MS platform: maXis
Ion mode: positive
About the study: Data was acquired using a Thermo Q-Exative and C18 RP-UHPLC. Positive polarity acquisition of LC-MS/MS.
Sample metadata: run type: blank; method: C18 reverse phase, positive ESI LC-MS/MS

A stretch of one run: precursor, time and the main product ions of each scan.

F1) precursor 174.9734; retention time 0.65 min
intense, > 50 %:
174.974
moderate, 15–50 %:
120.949 138.954 156.966 161.964
faint, ≤ 15 %:
115.967 121.948 125.001 130.005 133.978 134.939 134.983 150.953 153.952 157.959 158.968 158.993 171.984

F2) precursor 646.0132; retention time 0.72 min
intense, > 50 %:
644.012
faint, ≤ 15 %:
239.053 240.944 355.124 402.785 424.925 446.111 459.503 478.675 483.017 483.244 494.748 504.772 508.228 540.162 554.023 578.741 587.787

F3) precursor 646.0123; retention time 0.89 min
intense, > 50 %:
644.008
faint, ≤ 15 %:
337.100 344.321 358.861 404.407 421.335 428.852 458.311 459.311 469.753 473.491 477.306 484.809 496.297 530.672 531.762 534.783 556.420

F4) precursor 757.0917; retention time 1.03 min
intense, > 50 %:
644.012
moderate, 15–50 %:
136.072 645.014
faint, ≤ 15 %:
137.077 223.923 386.906 466.209 496.868 506.334 516.078 527.786 533.433 563.543 570.331 592.736 604.306 617.756 630.130

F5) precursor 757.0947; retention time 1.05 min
intense, > 50 %:
644.009
moderate, 15–50 %:
136.074 645.020
faint, ≤ 15 %:
137.065 137.083 346.072 437.445 498.434 508.335 520.799 560.117 583.182 598.232 598.719 607.271 670.663 671.194 700.897

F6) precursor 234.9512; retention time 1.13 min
intense, > 50 %:
234.951
moderate, 15–50 %:
160.906 185.926 198.932 200.930 204.946 216.942
faint, ≤ 15 %:
97.017 136.046 136.972 158.990 177.908 182.909 187.930 196.962 198.886 209.953 218.932

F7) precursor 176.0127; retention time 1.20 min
intense, > 50 %:
106.990 138.955 156.962
moderate, 15–50 %:
89.052 116.978 120.949 125.990 133.978 134.979 135.002 139.957 140.963 141.074 148.964 157.960 158.969 162.970 168.968

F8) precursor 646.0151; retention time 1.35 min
intense, > 50 %:
644.009
faint, ≤ 15 %:
81.069 205.181 329.897 398.829 403.875 412.446 417.366 425.397 455.239 465.870 470.749 481.772 482.445 482.737 532.822 563.706 582.023

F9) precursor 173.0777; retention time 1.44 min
intense, > 50 %:
134.944 138.950 142.983 152.950 156.965
moderate, 15–50 %:
78.983 79.983 91.052 92.901 97.991 116.930 120.955 124.029 128.056 130.999 139.981 141.065 167.972

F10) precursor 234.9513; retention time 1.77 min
intense, > 50 %:
234.952
moderate, 15–50 %:
152.948 156.970 174.985 198.928 208.920 216.941
faint, ≤ 15 %:
81.078 99.987 137.056 159.086 186.945 194.972 201.942 202.085 202.923 203.933 218.936

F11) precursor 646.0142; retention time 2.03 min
intense, > 50 %:
644.011
faint, ≤ 15 %:
50.048 245.063 380.857 413.346 467.863 473.872 476.299 482.440 484.801 506.709 522.770 528.325 530.777 540.000 540.748 552.330 644.160

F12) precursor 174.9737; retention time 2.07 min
intense, > 50 %:
156.961 174.973
moderate, 15–50 %:
120.952 138.952 142.985
faint, ≤ 15 %:
88.979 91.057 105.994 106.991 112.968 125.003 134.937 148.976 152.950 158.975 162.953 168.966 170.963

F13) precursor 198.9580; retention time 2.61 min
intense, > 50 %:
140.959 156.971 174.980 176.981
moderate, 15–50 %:
84.966 120.057 120.952 122.948 138.959 157.966 158.967 175.974 179.964
faint, ≤ 15 %:
95.015 96.972 134.938 193.061 194.992

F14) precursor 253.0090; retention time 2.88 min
intense, > 50 %:
198.930 216.945 234.951
moderate, 15–50 %:
232.930 235.948
faint, ≤ 15 %:
113.959 118.996 133.972 152.952 178.949 180.917 181.916 190.918 194.911 199.938 211.951 215.905 223.932

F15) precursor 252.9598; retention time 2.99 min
intense, > 50 %:
198.928 234.953
moderate, 15–50 %:
216.945 218.943 232.932 248.940
faint, ≤ 15 %:
96.940 99.992 116.930 135.046 144.144 157.009 163.009 170.957 184.937 217.925 221.932 242.915

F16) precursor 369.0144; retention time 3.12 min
intense, > 50 %:
100.968 105.018 247.931 297.985
moderate, 15–50 %:
114.035 154.098 174.943 193.946 213.923 224.939 232.934 270.915 274.948 280.977 299.180 309.015 347.968 363.228

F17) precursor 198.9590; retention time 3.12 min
intense, > 50 %:
174.977 176.980
moderate, 15–50 %:
106.992 120.954 140.958 156.969 157.975 175.983 194.988
faint, ≤ 15 %:
77.034 78.983 108.055 116.050 138.959 156.086 166.959 172.953 198.959

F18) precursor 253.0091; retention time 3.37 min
intense, > 50 %:
234.950
moderate, 15–50 %:
198.924 216.941
faint, ≤ 15 %:
83.083 95.025 152.042 177.021 178.917 182.923 188.894 196.056 200.932 209.095 231.930 234.998 235.951 236.945 239.930

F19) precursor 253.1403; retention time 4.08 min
intense, > 50 %:
99.986 234.951
moderate, 15–50 %:
100.005 118.981 131.051 135.115 151.038 158.929 159.008 176.897 198.932 203.933 206.982 207.993 216.934 230.925 238.912 248.940

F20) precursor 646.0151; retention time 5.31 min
intense, > 50 %:
644.003
moderate, 15–50 %:
458.426
faint, ≤ 15 %:
197.126 316.104 342.877 385.824 386.852 397.350 409.359 443.197 463.822 464.481 469.800 477.315 539.843 549.791 561.412 616.260

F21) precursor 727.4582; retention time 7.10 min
intense, > 50 %:
727.458
faint, ≤ 15 %:
199.228 337.669 344.078 388.872 419.187 447.106 458.830 465.458 481.436 485.296 488.801 492.315 557.791 594.577 613.071 669.686 704.741

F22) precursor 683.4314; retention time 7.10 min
intense, > 50 %:
683.435
faint, ≤ 15 %:
141.058 195.038 239.106 245.085 345.235 387.877 430.042 459.844 464.777 486.808 489.131 505.243 518.746 520.844 545.256 566.373 611.335

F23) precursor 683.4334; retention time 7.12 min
intense, > 50 %:
683.433
faint, ≤ 15 %:
127.077 169.092 172.120 243.117 297.851 315.185 321.356 345.231 354.843 401.334 422.306 447.846 462.478 489.812 503.310 520.454 563.831

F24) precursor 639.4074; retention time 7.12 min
intense, > 50 %:
639.408
faint, ≤ 15 %:
171.074 232.115 301.142 308.910 322.869 339.227 345.218 357.233 359.217 365.142 369.277 375.238 395.209 464.519 472.475 551.316 553.292

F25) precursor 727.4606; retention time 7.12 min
intense, > 50 %:
727.460
faint, ≤ 15 %:
155.067 279.223 345.240 354.903 364.161 367.110 375.237 435.211 456.831 512.273 512.453 528.302 543.827 543.943 604.536 639.365 681.471

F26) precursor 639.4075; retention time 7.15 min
intense, > 50 %:
639.408
faint, ≤ 15 %:
100.851 275.110 331.886 339.220 340.222 347.401 355.184 357.238 358.242 361.253 375.242 381.117 397.849 418.097 465.973 472.795 553.305

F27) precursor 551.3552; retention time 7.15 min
intense, > 50 %:
551.354
faint, ≤ 15 %:
70.986 127.036 156.077 171.058 199.098 201.093 215.091 217.063 235.913 283.847 290.947 339.223 339.388 357.235 466.225 510.511 548.077

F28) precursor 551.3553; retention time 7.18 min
intense, > 50 %:
551.355
faint, ≤ 15 %:
59.987 143.027 195.033 222.949 248.940 271.316 277.221 301.140 323.258 331.169 345.236 361.722 377.942 379.168 390.878 407.142 500.753

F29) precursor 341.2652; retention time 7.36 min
intense, > 50 %:
341.267
faint, ≤ 15 %:
105.030 121.032 131.040 137.128 147.118 164.145 171.065 185.123 220.126 233.076 256.935 308.910 312.888 318.387 322.194 323.251 337.812

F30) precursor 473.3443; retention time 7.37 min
intense, > 50 %:
473.347
moderate, 15–50 %:
176.033 196.934 280.168 339.048
faint, ≤ 15 %:
102.849 124.957 144.074 147.118 179.023 195.016 197.014 297.121 301.154 337.201 380.210 397.179 398.940

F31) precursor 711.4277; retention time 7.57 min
intense, > 50 %:
711.428
faint, ≤ 15 %:
102.083 240.917 241.077 318.281 340.884 344.225 370.076 371.171 392.916 419.134 426.812 440.807 463.796 628.768 665.402 695.047 708.497

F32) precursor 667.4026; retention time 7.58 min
intense, > 50 %:
667.402
faint, ≤ 15 %:
220.011 232.079 268.313 331.209 341.880 381.370 399.822 438.818 455.833 498.354 502.133 518.771 525.774 558.763 582.338 626.303 665.472

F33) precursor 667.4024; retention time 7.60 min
intense, > 50 %:
667.401
faint, ≤ 15 %:
264.016 304.111 320.897 334.244 341.215 345.392 355.278 356.095 367.269 368.872 372.915 387.114 397.865 400.196 569.927 578.286 665.484

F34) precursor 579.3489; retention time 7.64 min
intense, > 50 %:
579.351
faint, ≤ 15 %:
95.081 125.054 158.983 240.913 252.857 259.056 280.198 298.754 305.242 317.207 321.263 355.236 362.368 380.828 459.188 475.319 577.431

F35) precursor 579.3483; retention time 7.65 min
intense, > 50 %:
579.348
moderate, 15–50 %:
576.410
faint, ≤ 15 %:
82.949 155.041 164.936 257.876 294.934 297.240 301.135 302.141 316.160 329.919 374.848 378.816 410.893 453.207 525.314 577.354

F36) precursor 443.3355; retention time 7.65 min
intense, > 50 %:
443.335
moderate, 15–50 %:
125.099 172.898 199.099 224.897 300.891 318.827 322.887 352.092
faint, ≤ 15 %:
199.155 284.902 297.913 360.860 402.298 404.722 405.182 419.276 425.249

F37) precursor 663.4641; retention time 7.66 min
intense, > 50 %:
663.464
faint, ≤ 15 %:
158.968 232.976 235.996 301.157 305.248 363.194 364.866 368.681 403.827 404.978 452.814 490.186 492.513 526.818 551.783 621.392 661.303

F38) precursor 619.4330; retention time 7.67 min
intense, > 50 %:
540.005 619.439
moderate, 15–50 %:
415.975 475.991 477.988 558.019
faint, ≤ 15 %:
291.941 331.952 333.946 351.963 353.951 373.960 393.971 411.977 413.979 455.992 457.984 494.006

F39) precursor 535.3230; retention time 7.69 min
intense, > 50 %:
535.322
moderate, 15–50 %:
267.168 303.181 532.381
faint, ≤ 15 %:
158.968 169.046 228.967 271.108 273.182 285.175 289.139 304.183 331.238 343.223 367.217 371.714 409.174 533.387

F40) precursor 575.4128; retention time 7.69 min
intense, > 50 %:
575.409
moderate, 15–50 %:
285.178 303.182
faint, ≤ 15 %:
232.151 267.163 268.157 291.239 297.230 301.139 302.898 303.248 321.194 322.872 339.989 388.883 415.098 427.210 573.392

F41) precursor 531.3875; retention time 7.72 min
intense, > 50 %:
531.385
faint, ≤ 15 %:
97.035 183.041 196.019 226.121 233.082 270.039 291.228 293.187 301.227 303.203 320.881 326.256 332.850 347.207 369.372 438.189 453.908

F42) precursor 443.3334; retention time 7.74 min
intense, > 50 %:
443.333
faint, ≤ 15 %:
137.098 154.945 172.114 200.923 224.781 254.056 265.997 281.133 302.881 312.927 320.871 327.158 339.264 349.356 374.752 384.240 427.325

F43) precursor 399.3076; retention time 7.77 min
intense, > 50 %:
399.307
moderate, 15–50 %:
309.179
faint, ≤ 15 %:
140.999 151.153 153.019 176.971 186.093 240.895 251.166 267.162 268.949 269.190 277.128 292.900 313.138 314.875 379.320 394.198

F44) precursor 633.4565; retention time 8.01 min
intense, > 50 %:
633.453
faint, ≤ 15 %:
90.989 164.079 182.915 222.899 240.919 321.852 336.257 339.228 363.954 369.255 373.230 373.280 387.173 401.287 423.820 436.207 631.174

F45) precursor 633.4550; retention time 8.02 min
intense, > 50 %:
633.456
moderate, 15–50 %:
226.954
faint, ≤ 15 %:
107.968 158.969 234.015 244.938 301.140 351.252 353.228 354.256 355.228 357.237 373.233 394.822 412.858 461.799 574.759 631.370

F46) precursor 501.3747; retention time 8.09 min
intense, > 50 %:
501.377
moderate, 15–50 %:
158.962
faint, ≤ 15 %:
161.035 164.928 184.983 198.037 227.001 301.326 322.867 322.908 327.246 340.107 345.059 359.250 365.262 373.257 443.197 454.167

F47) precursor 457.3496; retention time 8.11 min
intense, > 50 %:
457.350
moderate, 15–50 %:
340.217
faint, ≤ 15 %:
181.056 215.068 228.041 256.268 303.130 313.166 327.231 340.356 341.237 343.221 346.234 351.235 355.199 380.194 389.276 420.340

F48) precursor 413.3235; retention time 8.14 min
intense, > 50 %:
413.321
faint, ≤ 15 %:
82.942 119.085 135.080 203.020 207.990 215.254 228.086 229.006 259.168 309.169 321.855 323.240 329.886 336.108 355.076 357.230 365.246

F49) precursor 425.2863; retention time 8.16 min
intense, > 50 %:
425.287
faint, ≤ 15 %:
95.092 179.106 186.109 211.155 222.908 240.913 241.920 271.131 282.926 288.160 313.206 315.167 324.326 331.225 339.227 339.868 404.870

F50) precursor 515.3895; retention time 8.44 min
intense, > 50 %:
515.392
moderate, 15–50 %:
223.953
faint, ≤ 15 %:
85.103 149.044 167.043 231.095 244.948 283.294 307.110 359.396 379.292 399.282 400.829 417.345 453.332 469.352 472.415 493.277

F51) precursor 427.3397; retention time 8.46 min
intense, > 50 %:
427.339
faint, ≤ 15 %:
97.102 119.081 145.081 148.945 164.930 172.929 173.018 181.032 215.105 226.946 324.326 339.235 355.132 362.876 371.164 377.212 385.250

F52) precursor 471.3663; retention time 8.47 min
intense, > 50 %:
471.365
faint, ≤ 15 %:
121.102 147.116 177.098 181.021 194.126 200.926 207.171 223.165 225.115 231.093 240.146 288.174 316.199 363.190 406.326 411.288 469.297

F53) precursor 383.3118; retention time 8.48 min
intense, > 50 %:
383.311
moderate, 15–50 %:
149.133 295.201 338.340
faint, ≤ 15 %:
98.101 107.090 112.015 127.110 163.147 187.073 200.107 236.149 241.157 242.295 331.215 337.239 339.343 381.330

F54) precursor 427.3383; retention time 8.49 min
intense, > 50 %:
427.337
faint, ≤ 15 %:
90.974 136.071 158.988 162.970 164.923 173.131 185.153 195.066 202.117 206.085 221.213 235.297 289.160 312.129 339.217 389.307 403.240

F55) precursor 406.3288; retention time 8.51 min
intense, > 50 %:
360.322 406.327
moderate, 15–50 %:
361.322
faint, ≤ 15 %:
165.112 170.149 192.140 221.884 235.068 268.991 274.895 282.124 291.141 322.315 345.242 351.198 359.163 360.388 367.190

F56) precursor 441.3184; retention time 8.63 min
intense, > 50 %:
441.319
moderate, 15–50 %:
183.122 200.972 327.237 344.045 354.177 371.274
faint, ≤ 15 %:
119.007 165.168 218.930 301.209 321.249 324.153 364.165 373.081 395.355 397.148 439.143

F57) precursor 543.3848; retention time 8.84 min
intense, > 50 %:
543.389
moderate, 15–50 %:
131.056 135.006 164.915 254.944 274.082 285.090 444.093
faint, ≤ 15 %:
149.129 191.028 226.956 270.081 301.150 304.905 325.105 357.157 441.170 478.866

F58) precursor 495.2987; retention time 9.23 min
intense, > 50 %:
495.299
moderate, 15–50 %:
184.889
faint, ≤ 15 %:
107.966 151.112 158.962 163.003 167.077 168.039 188.023 221.010 249.053 352.279 374.895 437.204 467.236 483.236 493.149 493.222

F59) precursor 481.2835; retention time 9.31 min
intense, > 50 %:
481.283
moderate, 15–50 %:
184.890
faint, ≤ 15 %:
198.998 201.090 255.053 266.123 266.149 281.084 285.185 301.219 305.857 307.270 311.283 345.203 347.230 380.225 381.331 479.319

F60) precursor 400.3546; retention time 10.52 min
intense, > 50 %:
400.358
faint, ≤ 15 %:
94.970 108.929 143.100 149.068 161.098 172.131 184.891 233.080 244.988 254.155 255.180 284.259 355.206 359.148 360.166 380.338 384.458

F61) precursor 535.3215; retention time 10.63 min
intense, > 50 %:
535.324
moderate, 15–50 %:
162.997 233.078 239.046 533.303
faint, ≤ 15 %:
135.003 147.001 155.040 164.964 165.097 228.979 255.061 267.049 272.157 293.098 330.060 408.785 415.800

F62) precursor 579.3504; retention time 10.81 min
intense, > 50 %:
579.351
moderate, 15–50 %:
373.235
faint, ≤ 15 %:
90.980 107.968 147.998 154.024 163.001 185.040 196.020 225.014 247.106 282.977 303.071 315.147 323.080 327.223 443.152 515.275

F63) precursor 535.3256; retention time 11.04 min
intense, > 50 %:
535.325
moderate, 15–50 %:
226.950
faint, ≤ 15 %:
97.067 123.941 124.090 132.988 139.042 155.028 158.020 158.961 162.905 162.998 247.281 295.038 335.085 339.189 343.817 347.253

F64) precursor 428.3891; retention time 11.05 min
intense, > 50 %:
428.390
moderate, 15–50 %:
158.964
faint, ≤ 15 %:
90.987 137.019 146.069 155.035 157.101 165.089 190.902 208.217 218.081 226.945 233.077 259.018 280.165 327.221 331.214 343.235

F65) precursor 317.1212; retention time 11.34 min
intense, > 50 %:
317.122
moderate, 15–50 %:
151.941 315.198
faint, ≤ 15 %:
92.903 116.973 133.935 143.089 159.063 205.125 209.118 233.866 235.856 246.862 249.854 254.878 271.118 315.143 315.191

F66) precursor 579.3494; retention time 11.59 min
intense, > 50 %:
579.348
faint, ≤ 15 %:
90.974 155.027 174.998 189.055 198.146 207.028 208.931 215.035 299.283 328.236 373.234 374.252 434.398 441.112 498.221 526.810 534.337

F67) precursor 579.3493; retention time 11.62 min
intense, > 50 %:
579.347
moderate, 15–50 %:
128.950 199.995 327.234 328.258 373.236
faint, ≤ 15 %:
88.999 158.965 199.071 232.052 233.088 235.023 262.114 285.097 374.228 379.207 454.239 576.419

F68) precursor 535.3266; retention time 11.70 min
intense, > 50 %:
535.322
faint, ≤ 15 %:
48.009 90.980 135.002 162.999 168.992 179.058 237.002 245.075 254.060 283.080 285.181 287.105 312.115 328.906 329.049 353.250 371.176

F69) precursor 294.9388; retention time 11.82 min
intense, > 50 %:
115.963
moderate, 15–50 %:
90.976 117.960 229.957 254.285
faint, ≤ 15 %:
51.926 98.961 116.966 119.081 119.954 135.968 136.977 143.967 153.100 158.963 223.082 247.965 249.964

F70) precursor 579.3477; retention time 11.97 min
intense, > 50 %:
579.354
moderate, 15–50 %:
219.064 281.254 299.201 327.228 328.230
faint, ≤ 15 %:
158.963 192.041 238.943 307.051 313.938 345.237 373.230 444.146 454.943 493.238 511.303 576.406

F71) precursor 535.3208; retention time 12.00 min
intense, > 50 %:
535.324
moderate, 15–50 %:
162.997
faint, ≤ 15 %:
139.974 174.998 181.032 184.979 221.004 232.979 250.143 279.184 282.118 283.084 285.988 299.975 312.937 319.051 324.890 425.171

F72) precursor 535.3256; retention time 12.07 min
intense, > 50 %:
535.325
moderate, 15–50 %:
162.997
faint, ≤ 15 %:
110.029 111.001 155.033 170.990 196.076 217.043 233.091 262.919 278.182 283.085 284.945 331.177 363.099 383.785 400.833 449.221

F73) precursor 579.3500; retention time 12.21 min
intense, > 50 %:
579.350
moderate, 15–50 %:
327.228 343.228 373.235
faint, ≤ 15 %:
107.964 118.972 158.966 184.888 185.040 231.069 243.941 258.034 259.053 273.185 277.172 285.068 307.173 351.221

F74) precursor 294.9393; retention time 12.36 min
intense, > 50 %:
115.963
moderate, 15–50 %:
90.978 117.959 133.978 247.970
faint, ≤ 15 %:
86.098 97.104 97.954 109.064 116.967 118.957 136.973 152.997 158.965 185.966 229.956 249.964 255.104
